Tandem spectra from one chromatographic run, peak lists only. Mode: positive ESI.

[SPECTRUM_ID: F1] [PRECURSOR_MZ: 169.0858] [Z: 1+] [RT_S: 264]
69.0335,344
79.0538,114
81.0696,238
85.0650,96
99.0802,162
100.0754,32
107.0856,39
109.0646,469
111.0442,1000
123.0807,490
127.0750,642
128.1071,39
151.0748,153
169.0847,702
$$$$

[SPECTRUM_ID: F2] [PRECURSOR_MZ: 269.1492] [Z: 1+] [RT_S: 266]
53.0389,43
55.0544,96
56.0498,115
65.0387,41
67.0545,324
79.0545,67
81.0697,179
83.0601,170
84.0445,1000
84.0810,54
91.0544,65
93.0700,94
95.0487,32
95.0856,753
101.0703,87
106.0651,41
107.0730,40
123.0807,392
129.0654,266
130.0501,808
140.0524,738
140.1071,120
147.0768,418
209.1161,66
269.1502,105
$$$$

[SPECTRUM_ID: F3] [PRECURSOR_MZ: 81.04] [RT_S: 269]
53.9978,401
54.0343,1000
$$$$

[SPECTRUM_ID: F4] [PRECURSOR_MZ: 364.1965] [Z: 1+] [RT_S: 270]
53.0390,85
55.0544,75
57.0337,36
65.0387,37
67.0545,136
69.0699,58
71.0129,38
73.0284,69
79.0539,147
81.0698,117
85.0287,181
91.0544,346
93.0701,683
95.0128,135
95.0856,312
105.0702,96
107.0857,1000
109.1014,51
113.0236,55
131.0334,40
135.1170,940
141.0177,252
153.1278,673
159.0281,53
251.1391,45
265.1447,53
293.1371,49
311.1490,36
$$$$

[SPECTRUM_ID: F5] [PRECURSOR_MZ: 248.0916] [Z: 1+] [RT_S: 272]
56.0499,82
65.0387,57
84.0444,1000
91.0543,699
92.0571,44
102.0548,125
130.0501,833
137.0791,37
$$$$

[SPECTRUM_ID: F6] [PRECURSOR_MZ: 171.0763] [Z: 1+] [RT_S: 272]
56.0499,99
84.0445,1000
125.1075,106
130.0500,525
$$$$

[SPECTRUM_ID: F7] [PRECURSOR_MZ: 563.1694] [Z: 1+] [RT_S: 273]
58.0653,42
65.0387,83
109.0105,773
117.0570,69
123.0444,34
136.0212,32
150.0374,595
178.0314,1000
207.0571,51
209.0755,31
296.0759,75
298.0916,52
356.0963,37
387.1349,145
532.1225,31
563.1642,95
$$$$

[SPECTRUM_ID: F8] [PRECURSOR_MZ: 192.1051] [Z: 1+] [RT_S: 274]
57.0702,158
58.0651,60
75.0265,128
98.0961,69
108.0476,87
128.1071,1000
174.1491,60
192.1030,69
$$$$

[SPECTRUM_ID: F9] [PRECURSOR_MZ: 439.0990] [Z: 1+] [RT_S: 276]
65.0389,71
72.0805,48
109.0106,854
150.0375,756
178.0315,1000
314.0854,77
359.1437,186
394.0396,193
439.0990,127
$$$$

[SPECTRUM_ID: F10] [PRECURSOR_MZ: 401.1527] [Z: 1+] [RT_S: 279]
65.0388,69
109.0106,621
117.0571,54
121.0649,41
137.0596,47
150.0376,498
174.0795,34
178.0318,1000
207.0579,50
209.0732,36
310.0901,95
312.1041,37
370.1119,30
401.1553,53
$$$$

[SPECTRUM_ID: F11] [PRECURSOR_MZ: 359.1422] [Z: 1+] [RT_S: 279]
65.0389,58
72.0807,59
105.0337,48
109.0107,617
150.0376,534
178.0318,1000
314.0854,56
359.1443,137
$$$$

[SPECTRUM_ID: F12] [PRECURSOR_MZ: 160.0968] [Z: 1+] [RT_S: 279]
53.0027,61
54.0339,37
55.0179,53
55.0544,469
57.0702,353
65.0054,237
65.9557,33
67.0545,209
69.0335,51
69.0702,384
71.0494,408
72.0447,363
72.0807,762
76.0389,88
79.0539,199
85.0651,87
88.0754,43
90.0550,1000
96.0810,675
100.0755,258
114.0912,107
118.0861,56
142.0867,619
160.0970,91
$$$$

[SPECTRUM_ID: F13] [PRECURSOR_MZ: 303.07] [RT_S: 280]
64.9329,39
72.0991,43
77.9483,45
85.0288,1000
86.0317,386
244.1614,78
$$$$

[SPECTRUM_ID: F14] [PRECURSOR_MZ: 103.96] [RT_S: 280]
57.0337,97
58.0655,1000
61.0398,134
86.0605,79
$$$$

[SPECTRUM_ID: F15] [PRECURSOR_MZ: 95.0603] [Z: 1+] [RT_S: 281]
53.9978,1000
54.0344,579
95.0602,345
$$$$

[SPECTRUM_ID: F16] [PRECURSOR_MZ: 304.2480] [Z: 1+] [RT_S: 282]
53.0025,68
55.0544,170
69.0700,907
83.0852,40
85.0286,386
111.1165,1000
145.0494,35
199.1685,127
$$$$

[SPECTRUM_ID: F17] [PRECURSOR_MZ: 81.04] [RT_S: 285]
53.9977,338
54.0343,1000
$$$$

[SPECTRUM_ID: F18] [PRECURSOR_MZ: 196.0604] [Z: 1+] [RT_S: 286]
65.0388,424
70.0649,37
93.0334,63
93.0573,40
98.9839,41
118.0653,35
121.0280,1000
150.0916,40
178.0852,91
$$$$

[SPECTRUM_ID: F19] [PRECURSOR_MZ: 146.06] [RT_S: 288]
55.0547,87
62.9294,1000
82.0653,48
121.9666,492
122.9696,364
$$$$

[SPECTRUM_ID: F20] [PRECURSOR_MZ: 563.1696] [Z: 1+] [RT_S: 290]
65.0387,54
109.0106,673
117.0570,67
150.0375,641
178.0315,1000
207.0576,51
296.0718,77
298.0872,71
387.1363,176
563.1705,97
$$$$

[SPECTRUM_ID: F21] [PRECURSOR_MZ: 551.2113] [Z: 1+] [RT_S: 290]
109.0105,98
150.0375,91
178.0314,162
270.0733,65
287.0997,1000
375.1395,105
$$$$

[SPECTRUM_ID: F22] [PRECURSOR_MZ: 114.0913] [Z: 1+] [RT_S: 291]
55.0547,18
56.0498,17
68.0497,17
69.0335,18
69.0700,55
72.0805,9
79.0545,45
86.0598,125
86.0710,22
96.0809,55
97.0648,15
106.0247,12
114.0912,1000
$$$$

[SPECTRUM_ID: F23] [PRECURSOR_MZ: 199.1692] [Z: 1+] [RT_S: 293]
53.0023,102
55.0544,168
69.0701,1000
71.0492,31
83.0851,33
111.1165,690
158.1550,234
$$$$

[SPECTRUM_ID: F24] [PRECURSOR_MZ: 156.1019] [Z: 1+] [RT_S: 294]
67.0544,90
84.0810,46
93.0700,37
94.0650,86
95.0495,87
96.0443,45
97.0521,31
110.0598,39
110.0707,97
110.0970,38
112.0758,1000
138.0905,162
139.0751,133
156.1019,241
$$$$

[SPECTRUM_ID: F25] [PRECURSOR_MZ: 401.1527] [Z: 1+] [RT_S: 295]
58.0656,32
65.0387,64
109.0105,615
117.0569,57
121.0645,39
137.0596,45
150.0376,514
178.0317,1000
207.0579,56
209.0735,38
310.0904,108
312.1053,36
370.1120,35
401.1541,68
$$$$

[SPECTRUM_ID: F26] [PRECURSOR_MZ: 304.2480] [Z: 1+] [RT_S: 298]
53.0024,61
55.0544,115
69.0700,732
83.0858,33
85.0287,45
111.1164,1000
199.1685,119
$$$$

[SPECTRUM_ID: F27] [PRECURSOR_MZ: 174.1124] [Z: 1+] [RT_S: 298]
55.0543,36
56.0498,70
57.0701,193
58.0655,44
64.9274,154
67.0940,31
71.0492,40
72.0445,154
85.0643,77
86.0597,44
86.0960,167
90.0548,350
98.0602,36
98.8981,37
100.0754,1000
109.9492,166
119.0338,36
128.1071,146
146.0604,47
156.1014,354
174.1120,69
$$$$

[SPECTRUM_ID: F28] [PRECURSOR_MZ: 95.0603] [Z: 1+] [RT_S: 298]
53.9978,1000
54.0343,660
68.0497,40
95.0600,424
$$$$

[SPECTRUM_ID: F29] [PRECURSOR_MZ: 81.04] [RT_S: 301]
53.9978,366
54.0343,1000
$$$$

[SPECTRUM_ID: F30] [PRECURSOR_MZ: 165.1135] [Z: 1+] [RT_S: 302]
66.0339,351
83.0607,56
95.0601,37
107.0602,1000
124.0865,596
148.0863,607
165.1127,346
$$$$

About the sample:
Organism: Homo sapiens
Acquired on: Q Exactive
Preparation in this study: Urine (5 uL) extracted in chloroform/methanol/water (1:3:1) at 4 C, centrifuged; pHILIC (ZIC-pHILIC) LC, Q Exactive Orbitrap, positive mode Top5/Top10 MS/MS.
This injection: smoking: ExSmoker; extract: chloroform/methanol/water (1:3:1); clinical group: resistant hypertension patients; material: urine; method: pHILIC, Q Exactive, positive mode MS/MS
Title: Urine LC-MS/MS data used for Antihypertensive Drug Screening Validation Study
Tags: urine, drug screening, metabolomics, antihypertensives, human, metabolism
